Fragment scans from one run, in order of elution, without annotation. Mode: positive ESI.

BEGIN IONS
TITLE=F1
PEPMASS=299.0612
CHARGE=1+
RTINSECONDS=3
73.0473 139
91.0578 273
93.0546 65
224.9698 49
225.0417 49
227.0396 76
243.1967 33
267.0177 71
268.9971 369
283.0503 160
285.0273 999
299.0625 93
END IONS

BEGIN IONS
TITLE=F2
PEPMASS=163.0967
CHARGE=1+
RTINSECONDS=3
73.0473 314
75.0266 38
91.0577 999
93.0369 88
105.0701 25
121.0647 36
123.0804 31
135.0805 28
149.0447 100
END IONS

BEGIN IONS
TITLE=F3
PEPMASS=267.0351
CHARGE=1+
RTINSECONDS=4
73.0475 545
91.0576 999
198.0540 84
227.0215 108
229.0005 277
247.0110 120
252.9839 124
265.0192 107
END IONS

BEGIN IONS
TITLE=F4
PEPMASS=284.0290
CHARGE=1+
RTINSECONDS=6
51.9990 118
73.0472 206
91.0575 336
92.0575 138
93.0546 129
269.9731 999
END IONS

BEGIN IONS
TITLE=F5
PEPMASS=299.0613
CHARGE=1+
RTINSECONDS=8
73.0473 134
75.0443 35
91.0577 215
93.0547 43
94.0367 36
224.9777 60
225.0422 73
227.0391 57
268.9956 394
283.0488 168
284.0296 48
285.0277 999
299.0598 58
END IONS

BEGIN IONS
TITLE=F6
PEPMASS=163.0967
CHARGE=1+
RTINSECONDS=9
73.0473 292
75.0266 41
91.0577 999
93.0370 83
105.0700 27
121.0646 34
123.0804 31
135.0801 32
149.0446 110
END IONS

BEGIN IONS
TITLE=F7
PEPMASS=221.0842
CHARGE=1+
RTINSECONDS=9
73.0473 407
91.0577 999
111.0808 21
221.0844 92
END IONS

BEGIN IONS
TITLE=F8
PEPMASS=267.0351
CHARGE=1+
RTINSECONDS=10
73.0474 535
91.0578 999
100.9915 69
224.9743 85
224.9950 84
229.0002 244
252.9832 173
265.0183 164
267.0327 114
END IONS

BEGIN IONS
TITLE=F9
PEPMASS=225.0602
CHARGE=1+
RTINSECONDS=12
69.9031 61
73.0474 115
91.0577 203
93.0545 74
129.0191 61
179.0602 382
207.0331 133
207.0547 999
209.0306 255
211.0093 278
END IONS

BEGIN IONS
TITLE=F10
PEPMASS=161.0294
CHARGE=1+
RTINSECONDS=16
85.0138 30
103.0242 195
105.0038 44
112.0281 24
115.0239 29
121.0346 144
131.0190 53
131.0686 25
133.0345 999
133.0650 147
133.0840 104
149.0293 20
151.0450 548
161.0294 722
END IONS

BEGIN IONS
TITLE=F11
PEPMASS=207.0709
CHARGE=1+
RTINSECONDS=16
103.0242 162
115.0238 57
121.0345 93
129.0395 36
133.0345 999
147.0502 46
151.0451 438
159.0501 460
164.9846 28
171.0499 80
177.0606 252
179.0602 251
189.0608 95
197.0708 50
207.0715 758
END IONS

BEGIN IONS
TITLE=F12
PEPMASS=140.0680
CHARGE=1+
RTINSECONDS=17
56.9654 60
57.0341 39
57.9354 74
58.0658 53
74.0969 177
75.0100 20
84.0154 51
93.0206 27
94.0181 26
97.0232 52
103.0230 340
112.0283 999
114.0888 24
116.9720 370
117.9700 24
121.0334 141
140.0681 179
END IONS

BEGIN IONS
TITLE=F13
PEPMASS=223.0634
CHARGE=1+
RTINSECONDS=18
56.9654 177
73.0475 33
74.9758 24
91.0577 71
100.9913 44
112.9913 40
119.0018 39
131.0016 245
149.0120 999
167.0226 301
172.0280 21
207.0319 55
209.0117 52
209.0472 24
218.8105 34
223.0670 190
END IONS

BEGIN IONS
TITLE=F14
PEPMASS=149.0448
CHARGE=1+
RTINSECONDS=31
63.0773 96
65.0390 150
73.0472 458
74.0820 93
75.0265 291
91.0579 999
93.0375 513
93.0705 126
121.0284 567
149.0450 592
END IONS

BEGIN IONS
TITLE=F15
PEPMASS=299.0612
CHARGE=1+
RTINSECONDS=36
66.9793 39
84.9598 90
91.0575 123
193.9687 41
236.0837 49
269.0416 123
281.0520 64
283.0308 185
285.0292 233
299.0612 999
END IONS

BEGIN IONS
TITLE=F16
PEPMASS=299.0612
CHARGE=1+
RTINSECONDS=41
84.9603 69
91.0579 101
100.9070 40
103.8919 37
130.9364 49
179.9755 41
242.9891 41
268.9953 102
269.0428 98
281.0496 51
283.0292 162
285.0286 241
299.0611 999
END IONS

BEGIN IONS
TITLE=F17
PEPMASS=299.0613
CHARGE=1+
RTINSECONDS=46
73.0472 56
84.9603 79
91.0575 109
242.9904 66
268.9951 118
269.0425 118
270.1551 52
281.0515 75
283.0289 176
285.0284 356
299.0605 999
END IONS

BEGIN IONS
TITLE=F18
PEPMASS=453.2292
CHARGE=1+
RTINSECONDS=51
60.0612 25
224.9994 31
225.0222 31
257.1099 41
265.0333 25
275.1172 45
292.1589 23
338.1651 27
389.2114 102
407.2215 49
417.2078 43
435.2188 127
453.2279 999
END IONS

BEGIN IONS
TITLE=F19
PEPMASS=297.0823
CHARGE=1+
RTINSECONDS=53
70.0654 38
73.0474 197
74.0969 28
78.9703 26
91.0578 300
141.9955 43
153.0660 37
160.0051 34
225.0424 117
227.0111 123
231.1144 30
239.0870 59
245.0206 89
253.0626 197
265.0211 65
266.9991 388
269.0568 113
271.0735 422
281.0507 165
283.0301 999
287.0675 62
END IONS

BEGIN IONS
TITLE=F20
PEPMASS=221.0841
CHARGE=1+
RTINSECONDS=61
73.0473 395
91.0577 999
133.1007 22
151.1111 21
193.1587 21
219.2693 22
221.0841 94
END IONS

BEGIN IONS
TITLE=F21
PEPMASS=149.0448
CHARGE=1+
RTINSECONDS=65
50.9661 88
65.0390 213
73.0473 467
75.0266 284
91.0577 999
93.0371 509
93.0695 126
93.9855 85
121.0288 514
121.0379 120
131.0491 104
149.0445 885
END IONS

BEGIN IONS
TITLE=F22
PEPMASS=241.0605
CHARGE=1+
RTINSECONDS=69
221.0583 121
223.0497 480
241.0602 999
END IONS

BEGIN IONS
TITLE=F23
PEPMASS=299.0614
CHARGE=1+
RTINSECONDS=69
91.0577 146
241.0759 87
268.9971 116
281.0511 101
283.0286 115
285.0274 321
287.0827 75
299.0612 999
END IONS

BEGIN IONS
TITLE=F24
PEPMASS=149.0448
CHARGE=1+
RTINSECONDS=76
65.0392 172
73.0474 548
73.0514 99
75.0265 336
91.0578 999
93.0373 472
115.9703 108
121.0284 323
121.0382 83
131.0497 102
149.0444 789
END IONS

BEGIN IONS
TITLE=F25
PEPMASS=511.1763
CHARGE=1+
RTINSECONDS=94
75.9161 48
205.9654 50
220.9294 155
258.0332 103
268.0034 43
273.0416 57
283.0743 55
301.0399 125
319.0502 999
411.1549 43
END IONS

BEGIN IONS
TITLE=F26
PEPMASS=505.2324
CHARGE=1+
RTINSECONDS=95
84.9186 52
84.9602 589
102.9704 80
158.9830 57
223.9824 67
224.1132 98
280.0486 60
281.9336 60
285.1122 366
295.0960 75
303.1225 212
313.0670 72
313.1068 999
331.1183 444
END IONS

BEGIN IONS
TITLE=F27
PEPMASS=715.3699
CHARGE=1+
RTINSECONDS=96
84.9601 266
225.0091 57
285.1115 208
295.0971 148
303.1228 114
313.1063 999
331.1164 419
END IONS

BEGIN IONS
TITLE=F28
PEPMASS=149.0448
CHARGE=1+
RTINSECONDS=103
65.0393 117
73.0473 453
75.0267 279
91.0579 999
93.0374 491
121.0287 475
149.0444 493
END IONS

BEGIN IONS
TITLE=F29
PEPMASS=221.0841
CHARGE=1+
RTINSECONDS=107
73.0474 373
91.0578 999
93.0368 26
111.0806 34
181.0885 22
198.0229 29
221.0837 94
END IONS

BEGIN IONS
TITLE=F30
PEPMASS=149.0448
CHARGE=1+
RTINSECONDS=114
65.0390 94
73.0474 375
75.0266 191
90.0454 67
91.0578 999
93.0372 516
93.0535 73
120.0445 179
121.0284 213
121.0479 639
131.0683 226
149.0448 521
END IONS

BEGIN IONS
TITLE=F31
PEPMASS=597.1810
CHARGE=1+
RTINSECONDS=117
68.0269 23
234.2456 23
303.3226 46
306.1369 21
325.0666 50
327.0803 39
343.0765 999
353.0587 97
371.0720 263
569.1886 107
582.7712 24
END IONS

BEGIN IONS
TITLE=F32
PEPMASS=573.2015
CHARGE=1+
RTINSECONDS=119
179.2042 63
191.9625 55
225.0432 116
301.0854 999
319.0964 521
329.0800 381
347.0916 83
468.1313 72
511.7262 66
END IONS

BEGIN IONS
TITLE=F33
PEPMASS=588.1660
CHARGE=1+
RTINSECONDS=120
70.0657 364
104.0625 187
172.1131 52
173.1197 386
200.1063 46
201.1143 149
225.0498 35
243.1875 33
261.0442 29
298.0394 31
299.0467 139
301.0618 74
316.0591 41
317.0166 48
317.0580 999
330.0294 35
332.0435 44
343.0747 39
344.0404 39
345.0527 302
350.0552 57
451.1022 78
END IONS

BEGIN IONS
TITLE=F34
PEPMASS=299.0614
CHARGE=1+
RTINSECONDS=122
77.9361 82
83.9098 87
164.9998 87
175.9641 81
218.9153 449
266.9984 80
271.0520 126
283.0295 188
285.0281 382
299.0615 999
END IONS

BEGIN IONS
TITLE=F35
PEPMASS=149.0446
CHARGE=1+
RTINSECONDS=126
59.0795 75
65.0393 103
73.0472 340
75.0266 230
84.0758 77
91.0578 999
93.0371 472
93.0428 86
93.0542 107
121.0283 325
132.0522 116
149.0445 516
END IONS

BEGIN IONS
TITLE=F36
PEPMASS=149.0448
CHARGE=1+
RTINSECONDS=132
73.0472 440
75.0265 233
91.0579 999
93.0371 524
104.0141 95
121.0285 484
131.0486 113
131.0683 240
149.0450 611
END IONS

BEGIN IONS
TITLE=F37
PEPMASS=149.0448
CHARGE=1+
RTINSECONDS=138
65.0393 121
72.0282 91
73.0474 527
75.0264 195
91.0577 999
93.0371 622
93.0703 170
115.9698 122
121.0286 482
131.0684 376
149.0447 516
END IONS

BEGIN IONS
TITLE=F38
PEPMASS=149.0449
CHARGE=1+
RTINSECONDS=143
65.0394 238
73.0474 452
75.0267 291
91.0580 999
93.0375 449
93.0701 123
121.0285 393
121.0384 119
121.0657 107
149.0447 541
END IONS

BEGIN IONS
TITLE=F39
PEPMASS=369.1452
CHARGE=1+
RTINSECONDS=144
116.1064 56
149.0455 90
167.0552 212
225.0287 60
239.0823 107
299.0608 71
326.0936 70
351.1343 68
369.1444 999
END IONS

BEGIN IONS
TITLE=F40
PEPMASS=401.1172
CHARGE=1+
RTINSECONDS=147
74.0971 129
202.1052 55
225.0174 88
225.0394 71
271.0546 233
301.1202 59
327.0406 75
345.0937 50
383.1059 73
401.1177 999
END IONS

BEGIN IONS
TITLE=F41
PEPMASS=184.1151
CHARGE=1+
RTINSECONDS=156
61.0111 375
62.9903 98
75.0265 111
77.0058 264
79.0215 535
81.0005 42
81.0704 657
83.0858 40
85.1013 37
93.0371 350
95.0162 999
103.0780 30
113.0262 51
128.0041 25
128.1426 28
143.0880 36
161.0991 841
179.1101 69
184.1147 51
END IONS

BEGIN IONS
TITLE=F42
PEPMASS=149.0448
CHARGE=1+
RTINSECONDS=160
73.0472 296
75.0265 215
91.0579 999
93.0372 502
93.0706 178
121.0283 394
121.0385 116
121.0646 169
149.0447 489
END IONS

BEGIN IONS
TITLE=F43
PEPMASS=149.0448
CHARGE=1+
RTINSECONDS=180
65.0391 215
73.0472 400
75.0267 314
91.0578 999
93.0374 532
121.0288 533
140.1163 108
149.0450 459
END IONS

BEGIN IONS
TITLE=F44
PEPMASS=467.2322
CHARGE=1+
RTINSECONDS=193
61.0113 630
70.0657 497
163.0865 614
183.1492 63
191.0801 161
211.0899 86
229.1547 414
239.0847 999
335.7952 46
337.0882 51
END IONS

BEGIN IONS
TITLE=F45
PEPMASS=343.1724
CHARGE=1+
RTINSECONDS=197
55.0386 20
183.0626 123
219.8424 28
219.8681 66
239.1249 150
303.3226 23
343.1721 999
END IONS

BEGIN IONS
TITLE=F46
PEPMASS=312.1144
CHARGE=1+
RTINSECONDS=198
201.0461 117
219.0566 999
234.0682 37
312.1141 411
END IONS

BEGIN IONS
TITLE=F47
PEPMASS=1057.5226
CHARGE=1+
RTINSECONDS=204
130.0651 89
227.1175 635
229.1541 148
255.1123 999
283.1075 468
303.3238 23
380.1600 86
END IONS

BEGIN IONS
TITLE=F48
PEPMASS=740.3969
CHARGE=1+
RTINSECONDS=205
70.0657 999
155.0812 22
183.1498 28
211.1073 72
217.1334 182
229.1544 347
268.1283 25
365.1797 45
484.2492 21
END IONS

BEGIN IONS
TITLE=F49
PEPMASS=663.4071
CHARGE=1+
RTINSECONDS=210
70.0657 999
183.1497 134
186.8675 29
229.1541 509
239.1375 44
322.1749 119
341.3952 27
553.5588 26
END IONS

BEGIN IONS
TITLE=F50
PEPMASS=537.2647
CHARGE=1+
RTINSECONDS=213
56.9545 55
62.9823 110
70.0659 71
149.0181 131
205.0809 999
219.0156 209
219.0417 78
241.0529 56
256.7897 56
291.1177 222
303.3236 87
END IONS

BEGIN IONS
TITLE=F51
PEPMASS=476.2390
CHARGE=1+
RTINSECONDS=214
70.0657 999
78.1107 44
97.0274 45
121.0280 150
204.7938 48
225.0697 76
229.1546 370
444.9184 48
END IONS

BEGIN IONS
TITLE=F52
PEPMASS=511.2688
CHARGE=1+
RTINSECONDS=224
57.0343 51
70.0657 489
178.0612 85
183.1496 140
206.0560 347
227.1179 158
255.1120 271
273.1342 999
283.1060 47
301.1304 275
303.3367 84
490.0904 38
END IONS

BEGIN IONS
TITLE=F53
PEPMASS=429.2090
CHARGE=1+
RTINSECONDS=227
70.0658 77
73.0624 43
133.0652 66
142.9323 55
148.1473 54
183.0631 139
225.0641 72
265.1226 66
269.0991 291
269.1348 247
325.1602 230
429.2089 999
END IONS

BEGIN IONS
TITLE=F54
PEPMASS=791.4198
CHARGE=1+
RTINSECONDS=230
70.0657 946
168.8285 47
180.9920 56
183.1487 252
211.1450 57
212.1654 49
229.1543 815
258.0616 598
325.1401 999
353.1342 443
END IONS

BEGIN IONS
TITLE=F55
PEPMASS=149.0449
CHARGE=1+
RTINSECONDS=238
57.0475 125
73.0474 403
75.0266 341
91.0578 999
93.0367 435
93.0705 129
121.0284 627
121.0387 127
131.8753 115
133.0145 169
144.1882 114
149.0443 584
END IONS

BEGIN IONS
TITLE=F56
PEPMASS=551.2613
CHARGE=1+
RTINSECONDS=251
70.0657 154
147.0776 65
185.0708 107
210.2415 44
213.0656 102
225.0687 104
244.1283 151
262.1297 51
280.1439 999
306.8932 56
308.1388 290
310.0301 47
END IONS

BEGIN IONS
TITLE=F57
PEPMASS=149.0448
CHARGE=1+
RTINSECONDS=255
65.0391 196
73.0472 406
75.0265 246
91.0580 989
93.0366 445
121.0286 999
121.0385 160
126.1310 89
149.0441 616
END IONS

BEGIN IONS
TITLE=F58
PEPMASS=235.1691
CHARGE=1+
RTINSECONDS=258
57.0705 405
98.0629 44
123.8545 50
179.1063 380
184.7971 43
235.1679 999
END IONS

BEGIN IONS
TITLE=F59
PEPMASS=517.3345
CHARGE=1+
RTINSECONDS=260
70.0657 45
195.0651 35
218.7979 74
218.8244 145
293.1973 32
303.3301 69
310.3417 32
475.2867 109
517.3334 999
END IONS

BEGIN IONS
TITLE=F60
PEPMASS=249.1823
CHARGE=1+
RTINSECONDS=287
107.0861 64
108.0446 53
161.0956 108
203.1792 57
225.0460 108
226.0428 111
249.1820 999
END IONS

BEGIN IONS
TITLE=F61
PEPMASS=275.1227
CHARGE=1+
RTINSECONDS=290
81.0707 58
85.1038 54
104.9925 999
210.7630 51
215.0999 57
END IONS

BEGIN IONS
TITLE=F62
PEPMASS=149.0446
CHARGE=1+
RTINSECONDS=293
62.0254 101
65.0392 125
73.0472 435
75.0264 256
89.0117 116
91.0577 999
93.0366 414
93.0705 124
121.0285 547
121.0377 126
131.8865 113
149.0447 455
END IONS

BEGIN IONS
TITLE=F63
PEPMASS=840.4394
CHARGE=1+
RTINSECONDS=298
65.0439 28
70.0657 747
86.0970 36
97.8670 26
160.9247 38
183.1490 170
211.1434 80
229.1286 44
229.1543 737
261.0773 195
279.0870 111
307.0818 341
374.1605 999
402.1550 292
459.8192 41
499.2146 35
END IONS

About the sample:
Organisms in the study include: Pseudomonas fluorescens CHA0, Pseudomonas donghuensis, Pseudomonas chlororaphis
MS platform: Q Exactive HF
Preparation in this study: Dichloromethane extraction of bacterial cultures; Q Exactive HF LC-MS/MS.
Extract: dichloromethane
Study: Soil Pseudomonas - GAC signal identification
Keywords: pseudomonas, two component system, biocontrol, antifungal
